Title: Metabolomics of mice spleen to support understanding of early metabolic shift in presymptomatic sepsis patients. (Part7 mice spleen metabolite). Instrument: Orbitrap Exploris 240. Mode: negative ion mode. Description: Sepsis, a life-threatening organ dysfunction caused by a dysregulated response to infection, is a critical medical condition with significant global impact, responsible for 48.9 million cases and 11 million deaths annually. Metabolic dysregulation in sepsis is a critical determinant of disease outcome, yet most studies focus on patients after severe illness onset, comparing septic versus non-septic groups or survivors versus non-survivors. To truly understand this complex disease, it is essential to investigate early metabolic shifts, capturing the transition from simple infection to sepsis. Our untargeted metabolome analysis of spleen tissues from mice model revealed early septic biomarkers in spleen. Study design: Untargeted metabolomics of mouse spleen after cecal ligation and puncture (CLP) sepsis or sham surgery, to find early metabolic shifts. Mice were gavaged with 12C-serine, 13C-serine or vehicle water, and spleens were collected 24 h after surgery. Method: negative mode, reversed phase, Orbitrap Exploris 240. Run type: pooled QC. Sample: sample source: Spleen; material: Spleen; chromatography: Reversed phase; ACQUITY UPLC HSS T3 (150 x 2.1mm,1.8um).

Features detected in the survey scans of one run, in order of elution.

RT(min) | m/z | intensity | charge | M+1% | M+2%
6.37 | 505.192 | 2.6e5 | - | - | -
6.37 | 625.819 | 2.3e5 | 2 | 63 | -
6.37 | 427.176 | 1.5e5 | - | - | -
6.37 | 493.304 | 1.5e5 | - | - | -
6.37 | 454.195 | 1.1e5 | - | - | -
6.37 | 476.217 | 5.7e4 | - | - | -
6.37 | 429.172 | 5.7e4 | - | - | -
6.38 | 408.063 | 3.4e5 | 1 | 21 | -
6.38 | 398.034 | 2.5e5 | - | - | -
6.38 | 595.271 | 2.4e5 | - | - | -
6.38 | 517.255 | 2.3e5 | 1 | 27 | 39
6.38 | 260.104 | 2.1e5 | - | - | -
6.38 | 402.178 | 1.5e5 | - | - | -
6.38 | 528.268 | 1.3e5 | 1 | 26 | -
6.38 | 481.278 | 1.2e5 | - | - | -
6.38 | 259.130 | 1.1e5 | - | - | -
6.38 | 762.429 | 9.6e4 | - | - | -
6.38 | 377.133 | 9.2e4 | - | - | -
6.38 | 388.005 | 8.8e4 | - | - | -
6.38 | 680.323 | 7.4e4 | - | - | -
6.38 | 400.031 | 7.3e4 | - | - | -
6.38 | 485.224 | 7.1e4 | - | - | -
6.38 | 691.392 | 7.1e4 | - | - | -
6.38 | 353.036 | 6.0e4 | - | - | -
6.38 | 390.002 | 5.6e4 | - | - | -
6.39 | 364.188 | 3.0e5 | 1 | 21 | 71
6.39 | 648.301 | 2.6e5 | 2 | 75 | -
6.39 | 331.141 | 2.4e5 | - | - | -
6.39 | 755.367 | 2.3e5 | 2 | 88 | -
6.39 | 346.181 | 1.4e5 | - | - | -
6.39 | 544.275 | 1.0e5 | 1 | 39 | -
6.39 | 472.058 | 8.1e4 | - | - | -
6.39 | 803.367 | 5.8e4 | - | - | -
6.41 | 293.114 | 4.2e5 | - | - | -
6.41 | 444.197 | 3.1e5 | 1 | 21 | -
6.41 | 261.088 | 3.0e5 | - | - | -
6.41 | 344.219 | 2.6e5 | 1 | 17 | -
6.41 | 401.204 | 9.5e4 | - | - | -
6.41 | 438.037 | 9.2e4 | - | - | -
6.41 | 376.209 | 8.2e4 | - | - | -
6.41 | 473.208 | 7.8e4 | - | - | -
6.41 | 368.177 | 7.5e4 | - | - | -
6.41 | 393.199 | 6.5e4 | - | - | -
6.42 | 709.859 | 3.0e5 | 2 | 84 | -
6.42 | 419.042 | 2.4e5 | - | - | -
6.42 | 409.013 | 1.3e5 | - | - | -
6.42 | 772.845 | 1.2e5 | 2 | 95 | -
6.42 | 456.295 | 7.3e4 | - | - | -
6.42 | 437.252 | 6.1e4 | - | - | -
6.43 | 304.130 | 3.9e5 | - | - | -
6.43 | 539.258 | 2.5e5 | 1 | 31 | -
6.43 | 406.050 | 2.5e5 | - | - | -
6.43 | 690.348 | 2.1e5 | 1 | 37 | -
6.43 | 396.022 | 1.8e5 | - | - | -
6.43 | 336.106 | 1.5e5 | - | - | -
6.43 | 375.121 | 1.3e5 | - | - | -
6.43 | 366.011 | 1.2e5 | - | - | -
6.43 | 376.040 | 1.1e5 | - | - | -
6.44 | 778.459 | 1.6e5 | 1 | 44 | -
6.44 | 483.208 | 6.9e4 | - | - | -
6.45 | 788.935 | 4.5e5 | 2 | 87 | -
6.45 | 438.073 | 3.9e5 | 1 | 22 | -
6.45 | 715.824 | 2.7e5 | 2 | 75 | -
6.45 | 428.045 | 2.3e5 | - | - | -
6.45 | 393.076 | 2.0e5 | - | - | -
6.45 | 651.302 | 1.4e5 | 2 | 66 | -
6.45 | 418.016 | 1.1e5 | - | - | -
6.45 | 430.041 | 8.0e4 | - | - | -
6.45 | 420.013 | 5.8e4 | - | - | -
6.46 | 383.047 | 1.7e5 | - | - | -
6.46 | 761.385 | 1.7e5 | - | - | -
6.46 | 584.255 | 1.5e5 | - | - | -
6.46 | 300.135 | 1.3e5 | - | - | -
6.46 | 361.138 | 1.3e5 | - | - | -
6.46 | 232.119 | 1.1e5 | - | - | -
6.46 | 588.290 | 9.2e4 | - | - | -
6.46 | 334.177 | 8.6e4 | - | - | -
6.46 | 550.252 | 7.6e4 | 1 | 32 | -
6.46 | 666.308 | 6.7e4 | - | - | -
6.47 | 330.204 | 3.4e5 | - | - | -
6.47 | 428.202 | 1.9e5 | - | - | -
6.47 | 213.964 | 1.7e5 | - | - | -
6.47 | 734.838 | 6.8e4 | - | - | -
6.48 | 378.065 | 2.7e5 | - | - | -
6.48 | 322.141 | 1.4e5 | - | - | -
6.48 | 436.134 | 1.4e5 | - | - | -
6.48 | 848.417 | 1.2e5 | 2 | 101 | -
6.48 | 427.220 | 1.1e5 | 1 | 19 | -
6.48 | 358.118 | 8.0e4 | - | - | -
6.48 | 357.214 | 8.0e4 | - | - | -
6.49 | 576.344 | 1.6e5 | - | - | -
6.49 | 505.307 | 1.5e5 | - | - | -
6.49 | 368.142 | 1.5e5 | - | - | -
6.49 | 395.161 | 1.4e5 | - | - | -
6.49 | 890.978 | 1.4e5 | 2 | 100 | -
6.49 | 348.158 | 1.0e5 | - | - | -
6.49 | 730.354 | 6.7e4 | - | - | -
6.49 | 257.913 | 5.7e4 | - | - | -
6.51 | 375.121 | 3.7e5 | - | - | -
6.51 | 396.022 | 3.6e5 | - | - | -
6.51 | 523.263 | 2.6e5 | - | - | -
6.51 | 456.295 | 2.5e5 | - | - | -
6.51 | 594.300 | 2.3e5 | - | - | -
6.51 | 686.830 | 1.0e5 | 2 | 75 | -
6.51 | 427.257 | 9.5e4 | - | - | -
6.51 | 784.364 | 7.7e4 | - | - | -
6.51 | 533.190 | 6.7e4 | - | - | -
6.52 | 419.197 | 2.5e5 | - | - | -
6.52 | 371.266 | 2.0e5 | - | - | -
6.52 | 624.191 | 1.2e5 | - | - | -
6.52 | 271.166 | 1.1e5 | - | - | -
6.52 | 790.886 | 8.7e4 | 2 | 74 | -
6.52 | 361.053 | 7.8e4 | - | - | -
6.53 | 616.177 | 5.0e5 | - | - | -
6.53 | 626.205 | 4.8e5 | - | - | -
6.53 | 385.246 | 4.4e5 | 1 | 17 | -
6.53 | 499.239 | 3.9e5 | 1 | 21 | -
6.53 | 318.110 | 3.3e5 | 1 | 17 | -
6.53 | 649.394 | 3.3e5 | - | - | -
6.53 | 388.005 | 3.2e5 | 1 | 38 | 48
6.53 | 331.128 | 3.0e5 | - | - | -
6.53 | 307.130 | 2.8e5 | - | - | -
6.53 | 421.223 | 2.7e5 | 1 | 21 | 23
6.53 | 399.273 | 2.2e5 | - | - | -
6.53 | 596.313 | 1.9e5 | - | - | -
6.53 | 404.068 | 1.7e5 | - | - | -
6.53 | 399.115 | 1.4e5 | - | - | -
6.53 | 448.242 | 1.3e5 | - | - | -
6.53 | 406.067 | 1.3e5 | - | - | -
6.53 | 362.057 | 1.3e5 | - | - | -
6.53 | 379.109 | 8.6e4 | - | - | -
6.53 | 507.319 | 8.6e4 | - | - | -
6.53 | 300.099 | 8.5e4 | - | - | -
6.53 | 431.251 | 6.7e4 | - | - | -
6.53 | 476.050 | 6.4e4 | - | - | -
6.54 | 363.065 | 3.9e5 | 1 | 21 | 37
6.54 | 440.035 | 2.1e5 | - | - | -
6.54 | 353.036 | 1.9e5 | - | - | -
6.54 | 443.252 | 1.8e5 | - | - | -
6.54 | 608.367 | 1.6e5 | - | - | -
6.54 | 651.303 | 1.1e5 | 2 | 71 | -
6.54 | 431.053 | 1.0e5 | - | - | -
6.54 | 722.831 | 9.3e4 | 2 | 73 | -
6.54 | 508.996 | 8.7e4 | - | - | -
6.54 | 878.118 | 8.3e4 | 3 | 230 | -
6.54 | 391.009 | 7.4e4 | - | - | -
6.54 | 348.118 | 6.9e4 | - | - | -
6.54 | 358.198 | 6.6e4 | - | - | -
6.54 | 421.040 | 6.5e4 | - | - | -
6.54 | 414.236 | 6.5e4 | - | - | -
6.55 | 916.461 | 3.1e5 | 3 | 143 | -
6.55 | 362.172 | 1.8e5 | - | - | -
6.55 | 760.426 | 1.1e5 | 1 | 46 | -
6.55 | 430.006 | 8.5e4 | - | - | -
6.55 | 695.302 | 7.4e4 | - | - | -
6.55 | 316.152 | 6.1e4 | - | - | -
6.56 | 343.198 | 2.7e5 | 1 | 17 | -
6.56 | 867.923 | 8.7e4 | 2 | 107 | -
6.56 | 483.237 | 8.4e4 | 1 | 44 | -
6.56 | 345.157 | 6.2e4 | - | - | -
6.56 | 457.192 | 6.1e4 | - | - | -
6.57 | 416.144 | 1.7e5 | - | - | -
6.57 | 573.764 | 9.4e4 | - | - | -
6.57 | 501.219 | 5.8e4 | - | - | -
6.58 | 316.188 | 1.9e5 | - | - | -
6.58 | 654.335 | 1.9e5 | 2 | 49 | -
6.58 | 366.180 | 1.8e5 | - | - | -
6.58 | 447.074 | 1.7e5 | - | - | -
6.58 | 833.956 | 1.4e5 | 2 | 95 | -
6.58 | 462.029 | 1.3e5 | - | - | -
6.58 | 334.178 | 1.2e5 | - | - | -
6.58 | 437.045 | 1.0e5 | - | - | -
6.58 | 370.139 | 9.4e4 | - | - | -
6.58 | 402.076 | 7.8e4 | - | - | -
6.58 | 430.181 | 6.0e4 | - | - | -
6.59 | 102.949 | 2.9e5 | - | - | -
6.59 | 375.171 | 2.9e5 | - | - | -
6.59 | 472.058 | 2.1e5 | - | - | -
6.59 | 403.200 | 1.9e5 | 1 | 21 | -
6.59 | 538.246 | 1.8e5 | 2 | 54 | -
6.59 | 574.383 | 1.8e5 | - | - | -
6.59 | 427.060 | 1.6e5 | 1 | 21 | -
6.59 | 395.123 | 1.4e5 | - | - | -
6.59 | 417.031 | 1.1e5 | - | - | -
6.60 | 586.268 | 4.6e5 | 1 | 34 | -
6.60 | 576.239 | 3.6e5 | - | - | -
6.60 | 357.164 | 3.4e5 | - | - | -
6.60 | 343.096 | 3.0e5 | - | - | -
6.60 | 311.159 | 2.4e5 | - | - | -
6.60 | 368.036 | 2.4e5 | - | - | -
6.60 | 456.295 | 2.1e5 | - | - | -
6.60 | 645.811 | 1.9e5 | 2 | 73 | -
6.60 | 370.033 | 1.7e5 | 1 | 38 | -
6.60 | 333.068 | 1.5e5 | - | - | -
6.60 | 369.044 | 1.4e5 | - | - | -
6.60 | 386.099 | 1.2e5 | - | - | -
6.60 | 384.099 | 1.2e5 | - | - | -
6.60 | 345.097 | 1.2e5 | - | - | -
6.60 | 342.088 | 1.2e5 | - | - | -
6.60 | 411.084 | 1.1e5 | - | - | -
